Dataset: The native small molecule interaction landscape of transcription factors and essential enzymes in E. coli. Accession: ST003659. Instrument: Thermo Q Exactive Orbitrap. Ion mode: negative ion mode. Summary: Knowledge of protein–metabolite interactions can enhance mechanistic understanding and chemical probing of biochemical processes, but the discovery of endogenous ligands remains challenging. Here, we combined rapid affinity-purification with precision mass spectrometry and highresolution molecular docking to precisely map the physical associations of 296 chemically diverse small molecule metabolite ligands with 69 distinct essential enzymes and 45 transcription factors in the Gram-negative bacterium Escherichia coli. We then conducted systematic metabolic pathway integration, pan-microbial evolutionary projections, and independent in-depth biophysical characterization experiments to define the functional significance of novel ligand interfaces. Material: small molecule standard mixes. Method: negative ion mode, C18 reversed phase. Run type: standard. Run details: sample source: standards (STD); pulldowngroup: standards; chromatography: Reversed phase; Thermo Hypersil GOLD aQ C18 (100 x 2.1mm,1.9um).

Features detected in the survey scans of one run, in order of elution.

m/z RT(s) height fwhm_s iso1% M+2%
379.899 251 5.9e4 73 - -
592.845 251 4.9e4 10 - -
361.943 251 4.8e4 10 - -
162.954 251 4.3e4 16 - -
708.044 252 9.6e4 4 - -
318.968 252 8.2e4 42 - -
590.793 252 7.0e4 45 - -
431.880 252 6.8e4 55 - -
154.946 252 4.6e4 11 - -
398.029 252 4.6e4 11 - -
328.916 252 4.5e4 8 - -
239.067 253 1.1e5 10 - -
415.902 253 6.3e4 53 - -
266.932 253 5.7e4 19 - -
266.890 253 5.5e4 11 - -
466.881 253 5.2e4 22 - -
462.866 253 5.2e4 13 - -
492.879 253 4.8e4 23 - -
217.969 254 5.7e4 28 - -
592.788 254 5.2e4 12 - -
450.887 254 4.8e4 32 - -
494.877 254 4.7e4 30 - -
166.026 255 1.2e5 4 - -
297.206 256 9.3e4 14 - -
469.157 256 5.3e4 9 - -
278.933 257 9.6e4 163 - -
432.876 257 9.3e4 95 - -
270.207 257 9.1e4 4 - -
605.047 257 5.4e4 8 - -
258.943 257 5.1e4 5 - -
648.799 257 5.1e4 8 - -
325.201 258 5.7e4 6 - -
390.915 258 5.4e4 25 - -
223.976 258 4.4e4 8 - -
253.180 259 8.3e4 12 - -
575.853 259 5.9e4 9 - -
478.843 259 5.8e4 5 - -
343.248 259 5.2e4 5 - -
249.927 259 4.7e4 8 - -
422.907 259 4.1e4 12 - -
480.844 260 7.8e4 114 - -
169.122 260 6.8e4 7 - -
447.858 260 5.2e4 26 - -
243.159 261 1.0e5 20 - -
218.030 261 1.0e5 34 - -
417.210 261 1.0e5 15 - -
595.050 261 7.0e4 7 - -
331.950 261 5.5e4 8 - -
590.847 261 5.4e4 16 - -
298.941 261 4.9e4 8 - -
321.210 262 1.1e5 15 - -
353.215 262 6.7e4 19 - -
225.149 262 6.6e4 7 - -
608.822 262 6.0e4 10 - -
557.085 262 5.7e4 9 - -
261.953 262 5.6e4 14 - -
316.969 262 4.9e4 29 - -
220.955 262 4.7e4 14 - -
319.097 263 9.5e4 6 - -
333.101 263 8.5e4 11 - -
593.088 263 7.5e4 7 - -
608.069 263 7.1e4 10 - -
455.122 263 6.8e4 7 - -
737.024 263 6.8e4 6 - -
456.840 263 5.9e4 16 - -
367.248 263 5.8e4 13 - -
543.069 264 9.2e4 11 - -
397.073 264 8.2e4 6 - -
483.094 264 8.0e4 6 - -
753.002 264 7.3e4 10 - -
581.070 264 7.3e4 8 - -
653.038 264 7.1e4 6 - -
579.072 264 6.4e4 8 - -
480.893 264 6.3e4 8 - -
203.143 264 6.0e4 6 - -
706.997 264 5.4e4 8 - -
398.029 264 5.2e4 7 - -
457.084 264 5.0e4 8 - -
639.020 265 1.1e5 9 - -
449.177 265 1.0e5 15 - -
463.130 265 1.0e5 10 - -
564.159 265 1.0e5 8 - -
205.159 265 9.3e4 10 - -
411.095 265 8.8e4 9 - -
517.152 265 8.2e4 11 - -
471.100 265 8.2e4 10 - -
231.138 265 7.3e4 6 - -
465.128 265 7.0e4 14 - -
655.017 265 7.0e4 8 - -
215.113 265 6.6e4 7 - -
555.086 265 6.5e4 8 - -
211.589 265 4.6e4 6 - -
403.172 265 9.4e4 11 - -
509.100 265 9.0e4 9 - -
389.043 265 8.0e4 5 - -
219.027 265 8.0e4 33 - -
217.005 265 7.6e4 90 - -
652.042 265 7.5e4 8 - -
323.186 265 7.4e4 4 - -
477.145 265 6.2e4 7 - -
401.060 266 9.8e4 4 - -
175.967 266 6.2e4 14 - -
207.011 266 6.2e4 68 - -
323.222 267 5.3e4 10 - -
361.943 267 4.6e4 4 - -
231.985 268 8.7e4 123 - -
345.001 268 7.8e4 73 - -
317.160 268 4.7e4 7 - -
366.897 269 6.7e4 39 - -
620.785 269 4.6e4 13 - -
313.077 270 1.0e5 4 - -
327.253 270 8.5e4 17 - -
297.134 270 8.1e4 8 - -
690.796 270 8.0e4 7 - -
608.785 270 7.6e4 38 - -
559.875 270 6.0e4 35 - -
258.942 270 5.8e4 53 - -
410.888 270 5.6e4 29 - -
592.789 270 5.5e4 7 - -
360.888 270 5.5e4 28 - -
369.979 270 5.2e4 9 - -
508.821 271 9.6e4 113 - -
329.233 271 9.0e4 14 - -
346.963 271 7.7e4 18 - -
478.843 271 7.6e4 84 - -
532.840 271 7.4e4 97 - -
440.863 271 6.7e4 29 - -
606.770 271 6.5e4 31 - -
266.951 271 6.1e4 23 - -
395.876 271 6.0e4 22 - -
331.950 271 5.6e4 24 - -
578.830 272 1.1e5 86 - -
546.855 272 1.1e5 88 - -
594.806 272 1.0e5 53 - -
327.217 272 7.8e4 31 - -
355.249 272 7.3e4 9 - -
456.840 272 6.9e4 7 - -
580.825 272 6.1e4 11 - -
450.887 272 5.9e4 7 - -
318.966 272 5.3e4 13 - -
774.761 272 4.9e4 10 - -
331.022 272 4.5e4 11 - -
562.832 273 9.2e4 82 - -
287.071 273 7.2e4 5 - -
315.254 273 6.4e4 25 - -
516.862 273 6.1e4 9 - -
792.738 273 5.2e4 7 - -
271.191 274 7.0e4 11 - -
316.911 274 6.2e4 8 - -
364.918 274 4.4e4 6 - -
540.810 276 5.5e4 9 - -
249.927 276 5.1e4 8 - -
278.950 276 4.7e4 7 - -
474.285 278 6.4e4 15 - -
267.196 278 6.1e4 10 - -
526.830 279 6.6e4 11 - -
480.825 279 5.4e4 11 - -
519.896 280 4.7e4 8 - -
215.051 280 4.5e4 11 - -
285.207 281 1.0e5 50 - -
392.914 281 9.3e4 113 - -
380.878 281 8.9e4 78 - -
416.899 281 8.5e4 103 - -
246.000 281 7.9e4 101 - -
442.909 281 5.9e4 27 - -
316.970 281 5.4e4 11 - -
369.264 281 5.4e4 23 - -
207.011 281 4.8e4 14 - -
530.879 282 7.3e4 67 - -
431.880 282 6.6e4 35 - -
200.988 282 6.5e4 16 - -
556.804 282 6.4e4 17 - -
426.864 282 5.2e4 12 - -
276.961 282 4.8e4 7 - -
248.940 282 4.7e4 9 - -
217.969 282 4.5e4 13 - -
445.895 283 7.7e4 93 - -
360.900 283 4.7e4 10 - -
250.954 283 4.5e4 10 - -
404.861 284 1.1e5 109 - -
295.946 284 1.1e5 160 - -
287.118 284 1.0e5 5 - -
431.054 284 9.0e4 6 - -
415.077 284 8.6e4 6 - -
197.154 284 6.0e4 18 - -
429.917 284 5.8e4 36 - -
468.858 284 4.8e4 6 - -
236.932 285 8.9e4 123 - -
339.254 286 8.0e4 6 - -
175.967 286 7.5e4 36 - -
706.770 286 5.7e4 7 - -
369.979 286 4.4e4 4 - -
506.837 286 4.3e4 9 - -
504.861 287 1.0e5 95 - -
219.027 287 7.4e4 14 - -
390.914 287 7.1e4 41 - -
704.755 287 6.0e4 6 - -
774.763 287 5.7e4 8 - -
638.798 287 5.3e4 7 - -
343.248 287 5.1e4 9 - -
415.902 287 4.5e4 9 - -
234.935 288 1.1e5 170 - -
407.146 288 7.0e4 12 - -
592.788 288 6.2e4 14 - -
546.817 288 5.6e4 16 - -
806.719 288 4.3e4 7 - -
545.859 289 5.5e4 15 - -
250.912 289 4.7e4 12 - -
442.842 290 6.4e4 16 - -
242.176 290 5.4e4 17 - -
776.761 290 5.1e4 25 - -
506.858 290 4.6e4 8 - -
393.899 291 4.1e4 6 - -
522.800 292 7.7e4 73 - -
313.181 292 6.6e4 5 - -
261.954 292 6.1e4 22 - -
548.818 292 4.6e4 5 - -
676.759 292 4.4e4 15 - -
606.770 292 4.3e4 11 - -
271.191 293 6.6e4 9 - -
453.865 293 5.5e4 17 - -
562.851 293 5.0e4 7 - -
824.744 293 4.7e4 7 - -
241.180 294 4.8e4 9 - -
355.285 295 1.0e5 9 - -
606.804 295 6.9e4 17 - -
592.845 295 6.3e4 19 - -
651.818 295 5.7e4 4 - -
802.757 295 5.5e4 9 - -
347.168 295 1.1e5 8 - -
462.834 295 6.4e4 7 - -
674.816 295 5.4e4 14 - -
446.889 295 5.4e4 22 - -
528.880 295 4.0e4 10 - -
165.040 296 1.1e5 4 - -
778.757 296 8.4e4 48 - -
299.222 296 8.3e4 22 - -
704.808 296 6.5e4 28 - -
252.969 296 5.0e4 17 - -
174.894 296 4.6e4 8 - -
605.829 297 6.8e4 49 - -
620.862 297 5.4e4 6 - -
561.836 297 4.8e4 7 - -
407.880 298 1.1e5 123 - -
439.118 298 1.1e5 8 - -
509.857 298 6.3e4 65 - -
346.962 298 5.5e4 22 - -
517.129 299 7.9e4 9 - -
494.876 299 6.8e4 54 - -
456.840 299 6.6e4 22 - -
308.926 299 5.3e4 23 - -
448.853 300 7.0e4 46 - -
514.862 300 5.4e4 7 - -
394.892 301 1.1e5 96 - -
454.843 301 8.4e4 120 - -
508.838 301 7.1e4 82 - -
556.804 301 7.0e4 13 - -
545.860 301 5.4e4 9 - -
244.946 301 5.1e4 11 - -
311.924 302 1.2e5 170 - -
576.831 302 9.0e4 89 - -
317.160 302 6.4e4 28 - -
278.950 302 5.5e4 26 - -
215.051 302 4.9e4 13 - -
621.805 303 1.1e5 83 - -
353.269 303 9.9e4 15 - -
371.280 303 9.7e4 20 - -
160.981 303 6.8e4 7 - -
265.928 303 5.8e4 36 - -
446.870 304 8.5e4 149 - -
804.755 304 6.6e4 34 - -
261.954 304 5.5e4 6 - -
276.961 304 5.4e4 9 - -
703.812 304 5.2e4 11 - -
175.016 304 5.1e4 13 - -
369.300 305 7.1e4 11 - -
735.094 305 5.5e4 5 - -
554.825 306 1.1e5 109 - -
410.869 306 9.4e4 123 - -
746.267 306 7.3e4 8 - -
397.295 306 6.8e4 8 - -
776.760 306 6.3e4 8 - -
619.861 306 6.1e4 11 - -
328.929 306 4.9e4 9 - -
510.852 307 1.0e5 72 - -
734.783 307 9.6e4 36 - -
472.852 307 9.0e4 91 - -
462.865 307 7.8e4 87 - -
607.826 307 7.4e4 96 - -
494.857 307 7.0e4 16 - -
590.846 307 6.9e4 8 - -
560.872 307 6.6e4 41 - -
461.874 307 6.0e4 33 - -
211.169 307 5.5e4 7 - -
427.919 308 9.7e4 134 - -
720.787 308 8.1e4 12 - -
651.817 308 7.7e4 29 - -
559.875 308 5.6e4 9 - -
788.777 308 5.4e4 5 - -
534.818 309 8.5e4 98 - -
664.776 309 8.2e4 26 - -
546.817 309 6.3e4 17 - -
592.177 310 1.0e5 8 - -
738.744 310 7.8e4 9 - -
339.232 310 7.8e4 5 - -
575.852 310 7.7e4 83 - -
409.892 310 7.1e4 61 - -
313.274 310 1.0e5 8 - -
592.844 310 8.7e4 14 - -
492.878 310 7.8e4 57 - -
495.116 310 7.4e4 6 - -
292.938 310 7.2e4 9 - -
906.718 310 7.1e4 8 - -
503.863 310 5.1e4 8 - -
161.979 311 9.3e4 165 - -
526.830 311 7.0e4 17 - -
293.914 311 6.9e4 87 - -
429.918 311 6.1e4 6 - -
424.885 311 5.9e4 19 - -
374.957 311 5.4e4 17 - -
242.175 311 5.3e4 7 - -
416.932 311 5.2e4 7 - -
524.868 311 4.9e4 5 - -
524.850 312 1.1e5 110 - -
264.934 312 9.8e4 160 - -
608.821 312 9.4e4 101 - -
327.254 312 8.6e4 94 - -
503.129 312 8.4e4 6 - -
637.782 312 8.0e4 109 - -
792.737 312 7.6e4 41 - -
776.760 312 6.7e4 4 - -
746.798 312 6.4e4 11 - -
635.819 312 5.8e4 9 - -
174.894 312 5.5e4 7 - -
345.155 312 4.5e4 6 - -
704.755 313 7.9e4 66 - -
359.945 313 6.7e4 58 - -
383.280 314 7.1e4 8 - -
774.763 314 6.9e4 8 - -
285.243 314 6.7e4 13 - -
720.803 314 6.2e4 6 - -
794.790 314 6.0e4 8 - -
468.858 314 5.2e4 10 - -
553.829 315 1.1e5 109 - -
219.027 315 6.7e4 21 - -
218.030 315 6.6e4 14 - -
430.891 316 1.1e5 134 - -
606.804 316 7.4e4 7 - -
790.741 316 6.9e4 33 - -
252.969 316 5.0e4 10 - -
556.872 318 7.6e4 64 - -
689.778 318 7.3e4 70 - -
385.295 318 7.3e4 9 - -
722.766 318 6.4e4 23 - -
620.785 318 5.9e4 7 - -
164.968 318 5.8e4 10 - -
381.300 319 7.8e4 4 - -
436.873 319 6.4e4 17 - -
554.845 319 5.9e4 7 - -
318.964 319 5.9e4 12 - -
325.274 321 9.8e4 10 - -
618.862 322 1.2e5 114 - -
427.130 322 7.1e4 5 - -
431.090 322 6.8e4 5 - -
160.981 322 6.4e4 10 - -
233.154 322 5.7e4 33 - -
894.742 323 5.9e4 7 - -
633.142 324 1.1e5 24 55 -
727.261 324 9.9e4 7 - -
299.222 324 7.7e4 15 - -
526.830 324 6.5e4 20 - -
318.963 325 6.3e4 7 - -
514.863 325 6.0e4 19 - -
345.001 325 6.0e4 6 - -
738.745 325 5.4e4 11 - -
604.859 325 5.6e4 13 - -
174.894 325 5.5e4 13 - -
331.058 325 5.5e4 24 - -
462.850 325 5.2e4 9 - -
429.917 325 4.5e4 7 - -
489.902 326 9.9e4 119 - -
397.332 326 9.3e4 15 - -
690.795 326 6.3e4 10 - -
780.771 327 1.1e5 80 - -
391.197 327 6.1e4 13 - -
652.814 328 1.1e5 135 - -
337.274 328 8.1e4 5 - -
411.311 328 5.1e4 5 - -
278.923 329 9.4e4 128 - -
584.800 329 8.6e4 129 - -
218.030 330 5.6e4 8 - -
560.850 330 5.0e4 8 - -
490.897 331 1.1e5 287 - -
314.096 331 8.9e4 9 - -
734.764 331 8.1e4 33 - -
892.737 331 5.0e4 6 - -
225.185 332 1.1e5 20 - -
500.848 332 5.6e4 5 - -
492.878 332 4.8e4 7 - -
341.305 333 1.1e5 7 - -
